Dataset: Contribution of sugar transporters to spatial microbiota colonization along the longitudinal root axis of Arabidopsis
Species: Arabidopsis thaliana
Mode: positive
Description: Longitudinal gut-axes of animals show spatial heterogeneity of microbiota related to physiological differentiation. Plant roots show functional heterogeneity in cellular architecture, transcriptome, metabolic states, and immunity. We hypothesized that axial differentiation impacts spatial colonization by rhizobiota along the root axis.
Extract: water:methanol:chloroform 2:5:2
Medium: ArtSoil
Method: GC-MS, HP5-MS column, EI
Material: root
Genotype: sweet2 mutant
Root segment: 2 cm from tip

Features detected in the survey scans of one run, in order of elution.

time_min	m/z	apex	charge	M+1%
17.33	152.1	2.4e3	-	-
17.38	331.1	2.6e3	-	-
17.39	218.1	8.9e3	1	25
17.39	117.1	8.8e3	1	17
17.39	101.0	1.6e3	-	-
17.39	116.1	4.0e3	-	-
17.39	161.0	3.0e3	1	15
17.57	98.0	2.5e3	-	-
17.59	218.0	1.8e3	-	-
17.61	319.1	2.9e3	1	27
17.61	291.0	1.7e3	-	-
17.61	97.0	1.6e3	-	-
17.62	290.1	5.0e3	1	30
17.62	165.1	4.0e3	-	-
17.62	85.0	2.1e3	-	-
17.62	205.0	2.2e3	-	-
17.62	342.1	1.8e3	-	-
17.66	131.0	8.4e3	-	-
17.66	132.0	1.7e3	-	-
17.69	221.0	8.5e3	1	26
17.69	295.1	4.5e3	1	31
17.69	369.1	2.7e3	1	35
17.69	355.0	1.7e3	-	-
17.77	203.0	1.7e3	-	-
17.79	355.3	2.7e3	1	34
17.80	204.1	4.3e3	-	-
17.82	315.1	1.2e4	1	30
17.82	217.1	8.6e3	-	-
17.83	218.0	2.7e3	-	-
17.83	299.1	1.1e4	1	27
17.83	129.0	3.8e3	-	-
17.83	317.1	1.8e3	-	-
17.84	357.1	3.6e3	1	28
17.84	157.0	2.6e3	-	-
17.84	160.0	2.3e3	-	-
17.84	387.1	9.2e3	1	35
17.84	247.1	3.4e3	-	-
17.84	314.0	1.6e3	-	-
17.91	160.0	6.9e3	-	-
17.91	129.0	6.8e3	-	-
17.91	103.0	4.5e3	-	-
17.91	218.1	3.0e3	-	-
17.91	130.0	2.3e3	-	-
17.91	186.0	1.9e3	-	-
17.91	189.0	1.9e3	-	-
17.91	105.0	1.7e3	-	-
17.91	231.0	1.6e3	-	-
17.92	217.1	1.1e4	-	-
17.92	247.1	9.7e3	1	24
17.92	315.1	8.4e3	1	31
17.92	357.1	7.5e3	1	31
17.92	131.0	7.1e3	-	-
17.92	157.0	4.9e3	-	-
17.92	204.1	3.7e3	-	-
17.92	161.0	3.5e3	-	-
17.92	331.1	2.6e3	-	-
17.92	101.0	2.5e3	-	-
17.92	116.0	2.4e3	-	-
17.92	211.0	2.1e3	-	-
17.92	89.0	2.1e3	-	-
17.92	230.0	1.8e3	-	-
17.92	205.0	1.7e3	-	-
17.92	314.1	3.2e3	-	-
17.92	471.2	3.1e3	1	43
17.92	283.0	1.9e3	-	-
17.92	135.0	1.6e3	-	-
18.01	285.2	3.8e3	1	21
18.02	267.1	2.3e3	-	-
18.02	116.0	1.7e3	-	-
18.02	205.0	1.7e3	-	-
18.04	315.0	2.3e3	1	34
18.05	247.1	2.0e3	1	23
18.05	299.0	5.6e3	1	25
18.05	387.1	5.2e3	1	28
18.08	96.0	1.9e3	-	-
18.11	129.0	5.5e3	-	-
18.11	112.0	1.6e3	-	-
18.16	66.0	2.5e3	-	-
18.17	204.1	4.8e3	-	-
18.18	217.1	7.1e3	1	25
18.18	292.1	2.1e3	-	-
18.18	305.1	1.6e3	-	-
18.20	239.1	5.0e3	1	22
18.24	489.1	4.1e3	1	50
18.24	193.0	3.4e3	-	-
18.24	206.1	2.9e3	-	-
18.24	87.0	2.5e3	-	-
18.24	401.0	1.4e4	1	41
18.24	369.1	1.3e4	-	-
18.24	326.9	1.3e4	1	32
18.24	325.0	9.5e3	1	33
18.24	205.1	9.5e3	-	-
18.24	265.0	8.2e3	1	31
18.24	133.0	7.1e3	-	-
18.24	279.0	6.9e3	1	29
18.24	399.0	6.8e3	1	36
18.24	475.0	5.5e3	1	44
18.24	370.1	5.5e3	-	-
18.24	339.0	5.0e3	-	-
18.24	461.0	4.8e3	1	49
